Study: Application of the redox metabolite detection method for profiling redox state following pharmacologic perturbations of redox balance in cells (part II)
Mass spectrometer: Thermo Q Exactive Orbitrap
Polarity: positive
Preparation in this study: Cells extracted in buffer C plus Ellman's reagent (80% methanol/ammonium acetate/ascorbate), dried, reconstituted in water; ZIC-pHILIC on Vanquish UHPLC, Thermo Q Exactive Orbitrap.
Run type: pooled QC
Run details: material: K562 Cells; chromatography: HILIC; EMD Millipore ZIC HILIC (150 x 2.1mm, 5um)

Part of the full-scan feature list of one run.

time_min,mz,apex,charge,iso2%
13.56,293.218,1.5e5,-,-
13.56,189.081,1.5e5,-,-
13.56,779.883,1.5e5,-,-
13.56,229.074,1.3e5,-,-
13.56,207.092,1.2e5,-,-
13.56,335.187,8.5e4,-,-
13.56,231.069,8.4e4,-,-
13.56,660.209,7.9e4,-,-
13.56,387.017,7.2e4,-,-
13.56,315.187,5.4e4,-,-
13.56,670.102,5.4e4,-,-
13.59,714.643,7.2e5,-,-
13.59,129.102,7.0e5,-,-
13.59,714.809,5.4e5,-,-
13.59,137.103,4.8e5,-,-
13.59,659.825,3.3e5,-,-
13.59,779.609,2.9e5,-,-
13.59,148.110,2.5e5,-,-
13.59,779.427,2.4e5,-,-
13.59,779.699,2.2e5,-,-
13.59,399.144,2.0e5,-,-
13.59,827.921,1.5e5,-,-
13.59,857.269,1.1e5,-,-
13.59,210.109,9.8e4,-,-
13.59,267.059,9.5e4,-,-
13.59,537.166,9.5e4,-,-
13.59,212.085,9.2e4,-,-
13.59,311.035,8.0e4,-,-
13.59,139.075,7.6e4,-,-
13.59,710.506,6.7e4,-,-
13.59,509.090,6.0e4,-,-
13.59,331.165,5.8e4,-,-
13.59,170.092,5.7e4,-,-
13.59,487.108,5.4e4,-,-
13.59,256.263,5.2e4,-,-
13.59,154.086,5.1e4,-,-
13.63,155.127,1.0e6,-,-
13.63,304.066,5.4e5,1,-
13.63,468.182,3.8e5,-,-
13.63,779.518,3.2e5,-,-
13.63,130.050,2.5e5,-,-
13.63,857.369,1.6e5,-,-
13.63,276.071,1.3e5,-,-
13.63,285.069,1.0e5,-,-
13.63,366.214,1.0e5,-,-
13.63,212.105,9.4e4,-,-
13.63,220.133,7.4e4,-,-
13.63,191.103,6.6e4,-,-
13.63,112.076,6.3e4,-,-
13.63,102.091,6.0e4,-,-
13.63,194.045,5.9e4,-,-
13.63,154.124,5.4e4,-,-
13.63,502.002,5.3e4,-,-
13.63,555.146,4.9e4,-,-
13.66,367.134,5.4e5,1,-
13.66,366.040,2.5e5,-,-
13.66,665.128,1.4e5,-,-
13.66,286.055,1.3e5,-,-
13.66,857.469,1.2e5,-,-
13.66,137.067,1.0e5,-,-
13.66,492.140,9.7e4,-,-
13.66,287.058,8.0e4,-,-
13.66,360.032,7.8e4,-,-
13.66,212.087,7.3e4,-,-
13.66,258.061,6.4e4,-,-
13.66,174.124,5.7e4,-,-
13.66,139.112,5.0e4,-,-
13.66,590.117,4.9e4,-,-
13.70,660.056,1.4e5,-,-
13.70,464.018,9.5e4,-,-
13.70,84.044,5.3e4,-,-
13.74,233.124,7.7e4,-,-
13.74,128.071,7.1e4,-,-
13.74,285.200,5.8e4,-,-
13.74,225.196,5.1e4,-,-
13.77,257.153,9.3e4,-,-
13.77,203.007,7.5e4,-,-
13.77,174.128,5.5e4,-,-
13.77,431.384,5.3e4,-,-
13.77,247.165,5.2e4,-,-
13.77,291.640,5.2e4,-,-
13.81,621.192,1.4e5,-,-
13.81,208.169,1.3e5,-,-
13.81,164.930,1.3e5,-,-
13.81,659.978,1.2e5,-,-
13.81,779.881,9.3e4,-,-
13.81,179.990,6.4e4,-,-
13.81,218.984,6.3e4,-,-
13.81,169.134,5.8e4,-,-
13.81,119.040,5.3e4,-,-
13.81,172.133,5.3e4,-,-
13.81,159.149,4.9e4,-,-
13.85,128.954,1.3e5,-,-
13.85,140.971,6.6e4,-,-
13.85,125.071,6.3e4,-,-
13.85,538.163,5.6e4,-,-
13.85,199.990,5.4e4,-,-
13.85,144.066,5.3e4,-,-
13.85,253.179,4.9e4,-,-
13.88,659.671,1.3e5,-,-
13.88,177.958,6.4e4,-,-
13.88,197.017,5.9e4,-,-
13.92,372.065,1.8e5,-,-
13.92,210.197,7.4e4,-,-
13.92,141.091,6.0e4,-,-
13.96,317.059,2.5e5,-,-
13.96,295.077,2.5e5,-,-
13.96,266.966,8.9e4,-,-
13.96,120.024,8.7e4,-,-
13.96,125.090,6.9e4,-,-
13.96,144.175,6.2e4,-,-
13.96,209.154,6.0e4,-,-
13.96,265.179,5.7e4,-,-
13.99,219.083,5.0e5,-,-
13.99,70.065,4.1e5,-,-
13.99,391.052,9.2e4,-,-
13.99,317.047,9.0e4,-,-
13.99,82.014,7.7e4,-,-
13.99,79.021,7.6e4,-,-
13.99,275.090,6.6e4,-,-
14.03,355.154,5.4e5,1,-
14.03,175.180,3.9e5,-,-
14.03,175.107,3.0e5,-,-
14.03,714.976,2.8e5,-,-
14.03,388.201,1.6e5,-,-
14.03,98.984,1.3e5,-,-
14.03,491.171,1.2e5,-,-
14.03,415.176,8.8e4,-,-
14.03,759.220,7.7e4,-,-
14.03,175.142,7.3e4,-,-
14.06,70.065,7.0e5,-,-
14.06,218.186,5.3e5,-,-
14.06,779.518,3.3e5,-,-
14.06,175.092,2.7e5,-,-
14.06,238.115,2.6e5,-,-
14.06,469.190,2.0e5,-,-
14.06,261.242,1.1e5,-,-
14.06,665.280,1.1e5,-,-
14.06,203.223,1.1e5,-,-
14.06,735.399,1.0e5,-,-
14.06,326.158,9.7e4,-,-
14.06,72.081,9.2e4,-,-
14.10,643.299,2.0e5,-,-
14.10,828.088,1.7e5,-,-
14.10,469.175,1.4e5,-,-
14.10,314.146,8.6e4,-,-
14.14,545.326,6.6e5,-,-
14.14,175.132,6.1e5,-,-
14.14,175.056,5.3e5,-,-
14.14,372.216,5.0e5,-,-
14.14,393.194,3.8e5,-,-
14.14,175.145,3.0e5,-,-
14.14,175.098,2.9e5,-,-
14.14,720.436,1.6e5,-,-
14.14,709.646,1.4e5,-,-
14.14,73.063,1.4e5,-,-
14.14,462.146,1.3e5,-,-
14.14,74.024,1.2e5,-,-
14.14,150.027,8.9e4,-,-
14.17,235.098,7.2e5,-,-
14.17,721.410,2.7e5,-,-
14.17,114.103,2.0e5,-,-
14.17,175.437,1.9e5,-,-
14.17,871.563,1.9e5,-,-
14.17,741.415,1.5e5,-,-
14.17,359.238,1.5e5,-,-
14.17,115.087,9.5e4,-,-
14.21,219.109,6.8e5,-,-
14.21,697.453,6.8e5,1,-
14.21,157.108,5.3e5,-,-
14.21,719.436,5.2e5,-,-
14.21,373.188,4.2e5,-,-
14.21,710.220,3.7e5,-,-
14.21,621.318,3.5e5,-,-
14.21,547.300,3.4e5,-,-
14.21,567.307,2.6e5,-,-
14.21,561.288,2.4e5,-,-
14.21,174.804,2.2e5,-,-
14.21,893.544,2.0e5,-,-
14.21,709.789,1.8e5,-,-
14.21,817.409,1.7e5,-,-
14.21,645.276,1.6e5,-,-
14.21,213.066,1.5e5,-,-
14.21,159.117,1.4e5,-,-
14.21,537.166,1.2e5,-,-
14.21,112.087,1.1e5,-,-
14.21,125.090,7.2e4,-,-
14.21,195.088,7.0e4,-,-
14.24,175.130,7.5e5,-,-
14.24,175.181,5.8e5,-,-
14.24,387.177,2.4e5,-,-
14.24,159.096,2.3e5,-,-
14.24,471.165,2.0e5,-,-
14.24,175.149,1.8e5,-,-
14.24,546.327,1.5e5,-,-
14.24,231.076,8.3e4,-,-
14.28,387.210,7.2e5,-,-
14.28,368.196,2.7e5,-,-
14.28,254.092,2.5e5,-,-
14.28,217.087,1.4e5,-,-
14.28,180.074,9.0e4,-,-
14.28,117.074,9.0e4,-,-
14.28,667.257,8.4e4,-,-
14.28,457.171,7.2e4,-,-
14.28,152.128,7.2e4,-,-
14.28,167.106,6.8e4,-,-
14.28,153.127,5.0e4,-,-
14.32,292.197,4.7e5,-,-
14.32,175.094,2.4e5,-,-
14.32,198.104,2.2e5,-,-
14.32,98.984,1.7e5,-,-
14.32,491.172,1.5e5,-,-
14.32,415.176,9.8e4,-,-
14.32,610.183,9.6e4,-,-
14.32,391.284,9.3e4,-,-
14.32,261.242,9.2e4,-,-
14.32,523.998,9.2e4,-,-
14.32,214.100,9.1e4,-,-
14.32,428.036,8.2e4,-,-
14.32,235.048,7.1e4,-,-
14.35,714.726,2.4e5,-,-
14.35,179.090,2.0e5,-,-
14.35,234.185,1.3e5,-,-
14.35,828.087,1.0e5,-,-
14.35,174.992,9.3e4,-,-
14.35,493.147,7.2e4,-,-
14.39,313.075,2.0e5,-,-
14.39,315.064,1.2e5,-,-
14.39,203.223,1.2e5,-,-
14.39,213.075,8.1e4,-,-
14.39,758.220,7.8e4,-,-
14.39,252.123,6.5e4,-,-
14.39,319.036,6.3e4,-,-
14.39,279.062,6.0e4,-,-
14.39,353.067,5.5e4,-,-
14.42,714.474,9.6e4,-,-
14.42,239.070,9.4e4,-,-
14.42,393.041,9.3e4,-,-
14.42,241.065,6.8e4,-,-
14.42,174.128,6.7e4,-,-
14.42,333.024,6.6e4,-,-
14.42,213.160,6.2e4,-,-
14.42,327.078,5.0e4,-,-
14.46,317.059,2.2e5,-,-
14.46,621.444,1.4e5,-,-
14.46,710.221,1.2e5,-,-
14.46,175.104,9.6e4,-,-
14.46,183.078,9.0e4,-,-
14.46,391.052,8.2e4,-,-
14.46,464.373,7.3e4,-,-
14.46,339.041,6.4e4,-,-
14.46,102.091,6.4e4,-,-
14.46,153.091,6.1e4,-,-
14.50,172.116,1.2e5,-,-
14.50,508.003,1.2e5,-,-
14.50,155.107,7.2e4,-,-
14.50,212.084,6.7e4,-,-
14.50,611.184,5.3e4,-,-
14.50,132.077,5.3e4,-,-
14.53,226.180,1.2e5,-,-
14.53,98.984,1.2e5,-,-
14.53,185.077,5.8e4,-,-
14.53,79.021,5.4e4,-,-
14.57,252.163,1.3e5,-,-
14.57,339.345,1.0e5,-,-
14.57,175.059,9.0e4,-,-
14.57,154.086,6.0e4,-,-
14.57,183.101,5.0e4,-,-
14.61,621.193,8.8e4,-,-
14.61,266.966,7.3e4,-,-
14.61,172.097,5.3e4,-,-
14.64,322.992,9.6e4,-,-
14.64,244.190,9.5e4,-,-
14.64,621.569,8.4e4,-,-
14.64,448.363,8.0e4,-,-
14.64,214.099,6.5e4,-,-
14.64,200.184,5.9e4,-,-
14.64,198.906,5.4e4,-,-
14.64,125.090,5.3e4,-,-
14.64,72.081,4.9e4,-,-
14.68,119.090,1.5e5,-,-
14.68,709.791,1.2e5,-,-
14.68,239.148,9.4e4,-,-
14.68,714.811,7.5e4,-,-
14.68,82.014,7.1e4,-,-
14.68,166.107,6.3e4,-,-
14.68,167.107,5.8e4,-,-
14.68,238.180,5.7e4,-,-
14.68,358.201,5.3e4,-,-
14.68,114.066,4.9e4,-,-
14.72,154.044,2.5e5,-,-
14.72,374.062,1.6e5,-,-
14.72,383.399,1.5e5,-,-
14.72,208.169,1.3e5,-,-
14.72,257.153,8.3e4,-,-
14.72,233.174,5.8e4,-,-
14.72,376.059,5.7e4,-,-
14.72,139.018,5.6e4,-,-
14.72,177.091,4.9e4,-,-
14.75,270.148,5.0e4,-,-
14.79,280.162,6.7e4,-,-
14.79,128.107,5.1e4,-,-
14.83,177.039,1.0e5,-,-
14.86,341.003,5.7e4,-,-
14.86,299.949,4.9e4,-,-
14.90,313.175,9.4e4,-,-
14.90,217.950,7.0e4,-,-
14.94,195.088,7.9e4,-,-
14.97,151.096,1.1e5,-,-
14.97,714.893,6.4e4,-,-
14.97,186.912,5.2e4,-,-
15.01,142.948,2.9e5,-,-
15.01,203.007,1.0e5,-,-
15.01,122.096,6.9e4,-,-
15.01,358.233,6.1e4,-,-
15.01,128.071,5.1e4,-,-
15.04,203.183,9.0e4,-,-
15.04,714.727,7.9e4,-,-
15.04,139.018,5.7e4,-,-
15.08,714.560,1.2e5,-,-
15.12,139.050,6.8e4,-,-
15.12,181.979,6.4e4,-,-
15.12,212.105,5.6e4,-,-
15.12,201.973,5.5e4,-,-
15.15,714.643,8.2e4,-,-
15.15,714.475,5.4e4,-,-
15.15,256.263,4.9e4,-,-
15.19,621.443,8.2e4,-,-
15.23,262.907,7.0e4,-,-
15.23,253.179,5.3e4,-,-
15.30,621.193,7.2e4,-,-
15.30,714.727,6.7e4,-,-
15.30,212.105,4.8e4,-,-
15.37,139.018,5.8e4,-,-
15.37,282.221,5.6e4,-,-
15.37,212.084,5.5e4,-,-
15.41,163.075,1.0e5,-,-
15.45,709.791,1.1e5,-,-
15.45,218.984,9.9e4,-,-
15.45,714.810,8.7e4,-,-
15.45,621.694,7.3e4,-,-
15.45,710.364,7.1e4,-,-
15.45,259.956,6.0e4,-,-
15.45,142.123,5.0e4,-,-
15.52,139.018,6.2e4,-,-
15.56,430.001,1.3e5,-,-
15.56,376.892,8.3e4,-,-
15.56,714.559,7.9e4,-,-
15.56,177.958,6.1e4,-,-
15.63,714.643,8.8e4,-,-
15.63,621.443,7.3e4,-,-
15.67,193.143,8.2e4,-,-
15.67,277.967,7.6e4,-,-
15.70,239.128,5.4e4,-,-
15.74,251.185,9.3e4,-,-
15.74,139.018,5.6e4,-,-
15.74,250.188,5.2e4,-,-
15.77,241.154,1.1e5,-,-
15.77,167.154,8.5e4,-,-
15.77,621.318,6.2e4,-,-
15.77,212.105,5.5e4,-,-
15.77,172.133,5.4e4,-,-
15.81,172.152,1.0e5,-,-
15.81,240.142,9.7e4,-,-
15.81,367.005,6.9e4,-,-
15.85,367.182,6.7e4,-,-
15.85,139.112,6.3e4,-,-
15.85,358.201,5.5e4,-,-
15.85,710.507,5.0e4,-,-
15.92,139.018,6.7e4,-,-
15.92,212.084,5.6e4,-,-
15.99,710.077,1.1e5,-,-
15.99,709.791,1.1e5,-,-
15.99,621.442,5.7e4,-,-
15.99,377.926,4.8e4,-,-
16.21,428.275,9.0e4,-,-
16.21,144.138,5.2e4,-,-
16.21,209.153,5.0e4,-,-
16.21,260.997,4.8e4,-,-
16.25,212.105,5.0e4,-,-
16.32,710.363,7.0e4,-,-
16.40,710.220,6.6e4,-,-
16.43,185.165,7.3e4,-,-
16.43,299.949,5.5e4,-,-
16.43,400.243,5.2e4,-,-
16.47,139.018,5.8e4,-,-
16.50,270.148,1.0e5,-,-
16.50,352.259,6.0e4,-,-
16.50,212.106,4.9e4,-,-
16.54,169.122,6.6e4,-,-
16.58,710.364,4.9e4,-,-
16.61,199.990,1.3e5,-,-
16.61,164.067,6.0e4,-,-
16.65,219.971,8.0e4,-,-
16.69,278.202,6.0e4,-,-
16.76,157.134,2.2e5,1,-
16.76,182.165,7.3e4,-,-
16.76,125.071,6.6e4,-,-
16.76,621.568,5.4e4,-,-
16.76,212.105,5.4e4,-,-
